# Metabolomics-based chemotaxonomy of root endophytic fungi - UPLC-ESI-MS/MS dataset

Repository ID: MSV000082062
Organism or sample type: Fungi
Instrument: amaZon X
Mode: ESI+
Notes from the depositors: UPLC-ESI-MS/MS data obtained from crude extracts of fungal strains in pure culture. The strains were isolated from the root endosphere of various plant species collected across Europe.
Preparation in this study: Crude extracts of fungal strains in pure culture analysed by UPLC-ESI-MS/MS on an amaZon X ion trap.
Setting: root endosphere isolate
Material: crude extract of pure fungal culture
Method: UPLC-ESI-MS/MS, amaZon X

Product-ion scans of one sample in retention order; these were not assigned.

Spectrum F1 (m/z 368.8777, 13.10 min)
351.223 = 100 | 323.263 = 48 | 352.223 = 21 | 313.133 = 12 | 229.107 = 11 | 324.223 = 11 | 273.079 = 7 | 137.127 = 7 | 267.082 = 7 | 241.130 = 6 | 177.093 = 6 | 325.237 = 5 | 341.175 = 5 | 245.209 = 5 | 285.078 = 5 | 336.241 = 5 | 259.110 = 5 | 295.173 = 4 | 147.091 = 4 | 135.036 = 4

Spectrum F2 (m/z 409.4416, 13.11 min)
391.249 = 100 | 285.134 = 80 | 284.121 = 79 | 267.133 = 49 | 283.144 = 38 | 265.106 = 20 | 365.267 = 20 | 225.040 = 19 | 209.105 = 19 | 307.150 = 17 | 392.363 = 17 | 266.149 = 17 | 321.208 = 16 | 201.114 = 15 | 227.117 = 13 | 242.250 = 13 | 377.096 = 13 | 195.088 = 12 | 228.157 = 12 | 335.328 = 12 | 268.167 = 12 | 214.145 = 11 | 249.096 = 11 | 229.096 = 10 | 186.169 = 10 | 223.103 = 10 | 213.045 = 10 | 239.169 = 10

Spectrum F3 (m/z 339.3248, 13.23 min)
321.279 = 100 | 303.306 = 27 | 322.330 = 18 | 255.176 = 14 | 269.204 = 8 | 185.176 = 8 | 304.250 = 7 | 227.123 = 7 | 241.143 = 6 | 171.139 = 6 | 223.122 = 6 | 213.123 = 6 | 163.126 = 6 | 199.188 = 6 | 237.141 = 5 | 149.106 = 4 | 181.197 = 4

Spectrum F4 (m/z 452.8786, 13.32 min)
312.368 = 100 | 313.348 = 25 | 435.317 = 7 | 184.178 = 5

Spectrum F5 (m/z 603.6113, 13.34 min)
483.358 = 100 | 484.361 = 25 | 523.303 = 19 | 524.362 = 5 | 485.373 = 5

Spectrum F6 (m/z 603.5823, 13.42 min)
483.357 = 100 | 484.353 = 28 | 523.362 = 20 | 524.335 = 7 | 265.141 = 4

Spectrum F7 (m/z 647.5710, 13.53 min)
527.371 = 100 | 528.378 = 28 | 567.391 = 12 | 529.327 = 5

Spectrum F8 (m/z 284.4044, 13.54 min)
265.202 = 100 | 247.222 = 62 | 177.069 = 15 | 227.203 = 11 | 157.093 = 10 | 266.164 = 9 | 191.117 = 9 | 102.005 = 9 | 163.193 = 8 | 248.177 = 7 | 199.153 = 7 | 242.118 = 6 | 241.192 = 5 | 180.979 = 5 | 212.045 = 5 | 208.960 = 5 | 129.981 = 5 | 185.173 = 5 | 224.022 = 5 | 213.207 = 4 | 226.972 = 4 | 137.131 = 4 | 116.121 = 4 | 228.238 = 4 | 123.102 = 4

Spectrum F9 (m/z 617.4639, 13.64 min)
599.167 = 100 | 581.196 = 34 | 600.183 = 29 | 479.102 = 24 | 203.173 = 22 | 563.161 = 14 | 453.047 = 11 | 564.158 = 9 | 582.189 = 9 | 507.130 = 9 | 465.054 = 9 | 421.048 = 8 | 601.161 = 7 | 480.141 = 7 | 535.202 = 7 | 481.089 = 5 | 455.082 = 5 | 545.167 = 5 | 536.136 = 5 | 393.085 = 4 | 597.627 = 4

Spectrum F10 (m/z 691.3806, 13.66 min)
571.380 = 100 | 572.412 = 34 | 573.423 = 12 | 671.205 = 12 | 673.229 = 9 | 655.282 = 7 | 672.429 = 6 | 654.452 = 5 | 527.446 = 5 | 673.512 = 4 | 549.359 = 4

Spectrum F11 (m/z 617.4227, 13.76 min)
599.195 = 100 | 581.199 = 35 | 600.186 = 27 | 601.241 = 24 | 479.034 = 20 | 203.164 = 17 | 582.161 = 13 | 563.174 = 9 | 507.171 = 9 | 441.107 = 7 | 453.084 = 7 | 465.184 = 7 | 564.213 = 6 | 598.464 = 6 | 421.083 = 6 | 480.185 = 6 | 545.225 = 5 | 572.222 = 5 | 481.165 = 5 | 592.794 = 5 | 571.067 = 4 | 546.282 = 4 | 483.267 = 4 | 467.174 = 4 | 359.196 = 4

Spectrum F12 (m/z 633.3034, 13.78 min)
601.268 = 100 | 602.225 = 37 | 603.235 = 12 | 345.207 = 8 | 343.178 = 7 | 499.239 = 4

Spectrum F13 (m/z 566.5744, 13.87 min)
387.212 = 100 | 341.282 = 69 | 388.231 = 39 | 387.686 = 36 | 388.776 = 20 | 385.734 = 16 | 342.244 = 15 | 386.213 = 13 | 386.674 = 10 | 359.199 = 8 | 489.267 = 7 | 507.232 = 6 | 509.265 = 6 | 490.230 = 5 | 435.241 = 4 | 555.772 = 4 | 549.279 = 4 | 413.272 = 4

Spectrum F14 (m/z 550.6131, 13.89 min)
294.294 = 100 | 300.286 = 24 | 295.275 = 17 | 282.293 = 10 | 532.501 = 6

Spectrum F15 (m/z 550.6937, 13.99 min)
294.242 = 100 | 300.272 = 24 | 295.249 = 17 | 532.478 = 11 | 282.285 = 7

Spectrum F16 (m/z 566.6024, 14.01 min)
548.386 = 100 | 341.351 = 70 | 547.344 = 69 | 549.298 = 66 | 387.211 = 54 | 437.294 = 47 | 493.261 = 39 | 386.217 = 38 | 547.109 = 34 | 312.280 = 32 | 549.570 = 32 | 550.386 = 32 | 434.300 = 28 | 564.487 = 27 | 298.264 = 27 | 507.140 = 26 | 388.671 = 26 | 255.212 = 25 | 505.136 = 25 | 521.285 = 24 | 284.263 = 24 | 309.164 = 23 | 556.131 = 23 | 473.161 = 22 | 425.239 = 22 | 396.982 = 21 | 338.418 = 21 | 503.423 = 21

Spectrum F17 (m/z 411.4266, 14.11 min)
287.135 = 100 | 285.106 = 91 | 269.134 = 62 | 341.205 = 54 | 393.297 = 52 | 353.222 = 47 | 395.312 = 34 | 231.128 = 27 | 267.135 = 22 | 161.119 = 21 | 288.135 = 20 | 297.152 = 19 | 191.042 = 18 | 327.200 = 16 | 125.147 = 16 | 229.106 = 15 | 323.244 = 15 | 201.133 = 15 | 189.078 = 14 | 227.160 = 14 | 251.207 = 13 | 213.072 = 13 | 394.276 = 13 | 205.106 = 13 | 173.059 = 13 | 295.231 = 12 | 147.088 = 12 | 163.154 = 12

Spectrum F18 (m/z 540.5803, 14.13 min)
523.022 = 100 | 311.305 = 81 | 256.273 = 55 | 513.019 = 45 | 498.970 = 40 | 348.250 = 24 | 327.166 = 23 | 284.226 = 22 | 257.299 = 20 | 497.005 = 19 | 522.418 = 18 | 349.329 = 18 | 500.009 = 16 | 498.071 = 16 | 538.529 = 16 | 312.305 = 15 | 523.996 = 14 | 521.396 = 14 | 485.039 = 13 | 523.603 = 9 | 474.413 = 9 | 383.321 = 8 | 469.931 = 8 | 513.980 = 8 | 503.283 = 8 | 527.111 = 7 | 473.231 = 7 | 505.377 = 6

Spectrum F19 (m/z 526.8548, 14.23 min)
270.276 = 100 | 271.263 = 17 | 300.244 = 16 | 508.493 = 7 | 282.215 = 6 | 301.316 = 5

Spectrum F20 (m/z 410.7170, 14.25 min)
285.182 = 100 | 353.260 = 31 | 339.151 = 29 | 283.181 = 19 | 286.130 = 16 | 321.116 = 16 | 189.024 = 13 | 267.064 = 13 | 297.183 = 12 | 393.318 = 12 | 217.082 = 12 | 298.261 = 11 | 391.244 = 11 | 341.202 = 11 | 284.151 = 10 | 269.175 = 9 | 340.232 = 8 | 243.018 = 8 | 241.255 = 8 | 195.042 = 7 | 312.194 = 7 | 227.024 = 7 | 287.258 = 7 | 311.164 = 7 | 282.107 = 6 | 279.097 = 6 | 229.108 = 6 | 383.181 = 6

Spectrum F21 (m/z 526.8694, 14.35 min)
270.280 = 100 | 271.282 = 18 | 300.269 = 16 | 508.514 = 7 | 282.202 = 6

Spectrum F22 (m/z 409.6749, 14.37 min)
285.139 = 100 | 391.175 = 76 | 296.198 = 67 | 283.137 = 67 | 339.171 = 56 | 367.198 = 43 | 392.318 = 35 | 162.095 = 30 | 335.178 = 25 | 297.168 = 24 | 298.168 = 22 | 190.052 = 19 | 267.128 = 19 | 286.122 = 18 | 189.051 = 15 | 284.155 = 15 | 289.151 = 15 | 269.162 = 15 | 394.191 = 15 | 241.129 = 14 | 379.220 = 14 | 257.230 = 14 | 225.008 = 13 | 353.256 = 12 | 217.017 = 12 | 365.223 = 11 | 249.172 = 11 | 320.227 = 11

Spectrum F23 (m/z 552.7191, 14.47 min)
296.275 = 100 | 536.512 = 24 | 300.232 = 22 | 297.276 = 18 | 298.361 = 13 | 534.449 = 13 | 280.246 = 11 | 535.390 = 10 | 299.185 = 9 | 311.296 = 8 | 274.938 = 7 | 533.203 = 7 | 423.270 = 7 | 425.271 = 7 | 282.255 = 7 | 283.203 = 7 | 520.254 = 6 | 527.062 = 6 | 506.167 = 6 | 533.442 = 6 | 243.118 = 5 | 327.164 = 5 | 518.362 = 5 | 340.329 = 4 | 484.719 = 4 | 251.212 = 4 | 427.350 = 4 | 265.170 = 4

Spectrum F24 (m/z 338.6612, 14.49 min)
303.303 = 100 | 321.285 = 99 | 304.299 = 26 | 322.285 = 23 | 163.188 = 12 | 149.125 = 10 | 135.152 = 9 | 282.305 = 9 | 177.136 = 8 | 268.253 = 7 | 226.225 = 7 | 121.148 = 7 | 123.123 = 6 | 198.173 = 5 | 212.156 = 5 | 219.169 = 5 | 205.193 = 5 | 191.175 = 5 | 233.234 = 5 | 254.243 = 5 | 151.148 = 4 | 247.237 = 4 | 240.283 = 4 | 207.235 = 4

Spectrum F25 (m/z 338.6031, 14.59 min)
321.269 = 100 | 303.282 = 90 | 322.297 = 20 | 304.250 = 19 | 163.161 = 13 | 177.130 = 12 | 254.256 = 9 | 191.149 = 9 | 149.114 = 8 | 135.070 = 8 | 121.125 = 8 | 111.097 = 8 | 240.218 = 6 | 268.278 = 6 | 233.180 = 6 | 109.057 = 5 | 219.146 = 5 | 282.259 = 5 | 205.199 = 5 | 123.124 = 4 | 125.101 = 4 | 139.133 = 4

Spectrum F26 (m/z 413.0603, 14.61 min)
393.316 = 100 | 301.143 = 39 | 394.292 = 36 | 383.187 = 17 | 395.247 = 14 | 271.161 = 11 | 267.221 = 11 | 335.249 = 9 | 211.128 = 9 | 339.107 = 9 | 259.143 = 8 | 367.309 = 8 | 302.076 = 8 | 216.984 = 7 | 269.144 = 7 | 283.181 = 6 | 385.192 = 6 | 189.001 = 6 | 391.216 = 6 | 217.165 = 6 | 173.081 = 6 | 311.223 = 6 | 284.185 = 6 | 354.212 = 5 | 185.071 = 5 | 310.127 = 5 | 285.198 = 5 | 323.106 = 5

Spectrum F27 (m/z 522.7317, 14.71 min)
298.374 = 100 | 270.284 = 89 | 299.342 = 16 | 271.267 = 12 | 503.414 = 9 | 447.039 = 8 | 268.273 = 5 | 504.557 = 5 | 478.334 = 5 | 506.286 = 4 | 202.140 = 4

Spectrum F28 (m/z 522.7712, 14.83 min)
298.294 = 100 | 270.305 = 55 | 505.412 = 27 | 504.316 = 25 | 503.332 = 22 | 265.279 = 20 | 506.311 = 19 | 283.166 = 16 | 463.345 = 16 | 299.308 = 15 | 456.363 = 13 | 335.126 = 11 | 315.256 = 11 | 494.164 = 11 | 487.327 = 11 | 382.371 = 10 | 377.202 = 10 | 493.269 = 9 | 495.990 = 9 | 436.151 = 9 | 461.456 = 9 | 421.469 = 9 | 223.959 = 8 | 312.046 = 8 | 485.154 = 8 | 309.304 = 8 | 197.069 = 8 | 365.215 = 7

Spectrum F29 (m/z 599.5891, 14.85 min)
399.278 = 100 | 582.526 = 27 | 400.202 = 13 | 583.559 = 10 | 443.339 = 9 | 475.232 = 7 | 581.390 = 7 | 458.772 = 6 | 553.289 = 6 | 597.459 = 6 | 412.178 = 6 | 580.442 = 6 | 511.318 = 5 | 311.366 = 5 | 455.272 = 4 | 579.414 = 4 | 355.233 = 4 | 492.272 = 4 | 373.309 = 4

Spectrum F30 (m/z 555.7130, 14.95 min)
355.221 = 100 | 298.306 = 50 | 537.503 = 33 | 536.416 = 27 | 371.142 = 23 | 299.309 = 22 | 356.202 = 15 | 300.259 = 13 | 298.061 = 11 | 372.130 = 9 | 487.025 = 9 | 179.116 = 9 | 420.751 = 9 | 538.557 = 8 | 536.579 = 8 | 470.055 = 8 | 416.279 = 8 | 538.305 = 7 | 393.224 = 7 | 482.428 = 7 | 539.370 = 6 | 551.767 = 6 | 304.989 = 6 | 467.195 = 5 | 544.626 = 5 | 282.192 = 5 | 264.928 = 5 | 510.211 = 5
